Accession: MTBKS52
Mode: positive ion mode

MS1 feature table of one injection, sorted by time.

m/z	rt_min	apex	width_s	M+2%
491.145	13.22	6.5e1	4	-
263.230	13.22	6.1e1	9	-
100.514	13.22	5.3e1	68	-
869.424	13.22	3.4e1	6	-
489.139	13.22	3.0e1	5	-
186.980	13.22	2.6e1	7	-
395.053	13.22	1.4e1	4	-
491.140	13.23	5.8e1	13	-
182.965	13.23	3.6e1	7	-
493.140	13.23	3.1e1	8	-
419.249	13.23	2.9e1	3	-
184.986	13.23	5.6e1	20	-
339.270	13.24	2.1e1	7	-
139.992	13.25	7.4e1	5	-
141.962	13.26	3.7e1	7	-
779.386	13.26	2.4e1	5	-
515.283	13.27	2.5e1	4	-
137.964	13.28	1.4e1	8	-
779.410	13.28	3.6e1	8	-
545.349	13.29	4.4e1	6	-
115.969	13.30	3.2e1	38	-
101.078	13.31	2.0e1	9	-
128.955	13.31	1.4e1	12	-
140.996	13.33	3.8e1	8	-
154.970	13.33	1.5e1	5	-
749.398	13.33	1.3e1	3	-
223.980	13.34	1.9e1	4	-
435.220	13.34	4.3e1	5	-
113.017	13.34	3.4e1	4	-
869.392	13.34	1.4e1	3	-
142.989	13.35	1.7e1	8	-
139.993	13.37	6.3e1	5	-
261.216	13.37	4.3e1	4	-
335.244	13.37	3.1e1	4	-
263.227	13.37	2.8e1	15	-
409.167	13.37	1.6e1	4	-
140.960	13.37	1.4e1	5	-
309.186	13.38	1.5e1	3	-
779.398	13.39	3.8e1	9	-
141.959	13.39	2.9e1	3	-
186.973	13.39	3.0e1	4	-
113.019	13.39	2.8e1	9	-
545.348	13.40	4.7e1	8	-
774.435	13.41	2.4e1	4	-
555.262	13.41	1.6e1	5	-
139.990	13.42	6.5e1	3	-
141.988	13.42	2.5e1	4	-
156.994	13.42	1.9e1	3	-
158.961	13.43	2.9e1	7	-
510.261	13.43	2.2e1	3	-
319.289	13.43	1.5e1	4	-
115.968	13.45	2.4e1	14	-
925.440	13.45	1.9e1	5	-
145.959	13.46	2.0e1	7	-
531.236	13.47	4.4e1	10	-
685.078	13.47	1.6e1	4	-
304.961	13.48	4.3e1	3	-
223.988	13.48	2.3e1	7	-
101.075	13.48	1.9e1	13	-
987.447	13.49	6.4e1	5	-
991.474	13.49	5.0e1	8	-
512.702	13.49	1.8e1	4	-
538.162	13.50	3.8e1	8	-
290.598	13.50	7.6e1	5	-
511.200	13.50	6.2e1	5	-
270.590	13.50	3.4e1	6	-
542.148	13.50	2.6e1	6	-
863.404	13.50	2.0e1	4	-
641.081	13.50	1.8e1	4	-
947.454	13.51	4.5e1	5	-
713.157	13.51	2.8e1	5	-
1018.372	13.51	2.0e1	4	-
582.163	13.51	1.5e1	10	-
537.161	13.52	6.5e1	7	-
511.191	13.52	5.1e1	6	-
988.454	13.52	4.9e1	5	-
291.597	13.52	3.4e1	7	-
947.435	13.52	3.4e1	5	-
291.106	13.52	2.6e1	2	-
112.521	13.52	2.5e1	20	-
464.189	13.52	2.2e1	4	-
186.986	13.52	2.1e1	4	-
989.442	13.52	2.0e1	6	-
512.197	13.53	3.3e1	6	-
113.020	13.53	3.0e1	6	-
543.142	13.53	2.3e1	6	-
536.147	13.54	4.6e1	4	-
457.214	13.54	2.1e1	8	-
888.450	13.55	4.8e1	5	-
521.193	13.55	1.5e1	5	-
781.269	13.55	1.5e1	7	-
271.085	13.56	4.5e1	5	-
633.368	13.56	3.6e1	5	-
600.384	13.56	3.1e1	4	-
617.379	13.56	3.0e1	4	-
376.306	13.56	2.0e1	3	-
547.356	13.56	1.7e1	4	-
1025.376	13.56	1.5e1	3	-
529.352	13.56	6.8e1	7	-
578.159	13.56	4.3e1	4	-
633.378	13.56	4.1e1	6	-
530.346	13.56	2.7e1	6	-
141.956	13.56	1.8e1	8	-
616.375	13.57	3.1e1	4	-
745.356	13.57	1.4e1	4	-
599.369	13.58	3.1e1	3	-
100.017	13.58	2.0e1	12	-
888.466	13.59	3.1e1	4	-
541.303	13.60	1.4e1	6	-
113.969	13.62	2.1e1	11	-
245.872	13.62	1.4e1	4	-
223.987	13.63	2.2e1	8	-
145.956	13.63	2.2e1	8	-
158.965	13.63	2.0e1	6	-
100.019	13.64	1.6e1	4	-
491.145	13.65	2.9e1	4	-
245.879	13.65	1.6e1	5	-
263.233	13.66	4.4e1	3	-
600.376	13.66	1.7e1	5	-
673.369	13.67	1.7e1	4	-
110.021	13.67	2.4e1	11	-
617.375	13.67	1.9e1	6	-
284.902	13.67	1.7e1	3	-
418.237	13.70	5.8e1	3	-
115.970	13.70	3.3e1	27	-
110.023	13.70	2.5e1	10	-
894.430	13.70	1.4e1	4	-
333.123	13.71	4.4e1	4	-
277.209	13.72	6.3e1	3	-
243.879	13.72	3.1e1	14	-
184.985	13.72	6.1e1	27	-
186.978	13.72	3.7e1	16	-
376.304	13.74	4.3e1	7	-
241.880	13.74	2.4e1	4	-
145.961	13.75	2.6e1	4	-
491.144	13.76	3.0e1	7	-
545.353	13.77	5.9e1	5	-
101.077	13.77	2.7e1	10	-
781.297	13.77	1.7e1	4	-
747.370	13.78	4.3e1	4	-
182.960	13.78	3.6e1	4	-
165.986	13.78	2.2e1	7	-
154.964	13.78	1.4e1	4	-
112.523	13.79	3.0e1	4	-
141.960	13.79	2.1e1	10	-
497.289	13.80	1.4e1	8	-
337.261	13.81	7.5e1	3	-
223.983	13.81	2.7e1	13	-
158.963	13.82	2.3e1	6	-
113.971	13.82	1.7e1	11	-
112.520	13.83	2.9e1	5	-
280.255	13.83	2.7e1	2	-
517.369	13.83	2.1e1	6	-
263.233	13.83	3.5e1	5	-
491.137	13.83	2.7e1	7	-
184.985	13.84	7.7e1	16	-
336.319	13.84	5.0e1	3	-
243.885	13.84	2.7e1	8	-
113.019	13.86	3.2e1	39	-
101.075	13.86	1.6e1	4	-
691.357	13.87	1.7e1	7	-
256.911	13.88	1.7e1	4	-
140.961	13.88	1.4e1	4	-
100.016	13.89	1.8e1	8	-
101.078	13.89	1.6e1	6	-
245.874	13.89	1.8e1	7	-
243.878	13.90	3.9e1	9	-
491.147	13.91	2.7e1	6	-
140.993	13.93	2.9e1	6	-
143.963	13.94	5.8e1	28	-
241.880	13.94	2.3e1	13	-
113.968	13.95	1.4e1	3	-
182.962	13.97	3.4e1	8	-
145.957	13.97	3.0e1	15	-
533.388	13.97	2.0e1	4	-
181.126	13.97	1.4e1	6	-
897.425	13.98	2.0e1	4	-
581.355	13.98	1.6e1	5	-
673.373	13.99	1.9e1	4	-
615.361	14.00	7.4e1	3	-
383.244	14.00	3.3e1	4	-
551.373	14.00	2.6e1	5	-
100.020	14.00	2.4e1	4	-
573.364	14.00	2.0e1	3	-
141.987	14.01	4.3e1	4	-
112.520	14.01	3.3e1	21	-
156.991	14.01	1.3e1	3	-
111.524	14.02	5.9e1	64	-
243.882	14.02	4.2e1	5	-
284.899	14.02	1.6e1	4	-
245.875	14.02	1.5e1	4	-
101.511	14.02	1.4e1	9	-
182.967	14.03	3.8e1	3	-
145.954	14.04	2.6e1	7	-
101.074	14.04	1.9e1	4	-
141.002	14.05	3.2e1	5	-
100.017	14.05	2.0e1	3	-
355.269	14.07	7.1e1	4	-
223.983	14.07	2.0e1	5	-
186.979	14.08	3.9e1	7	-
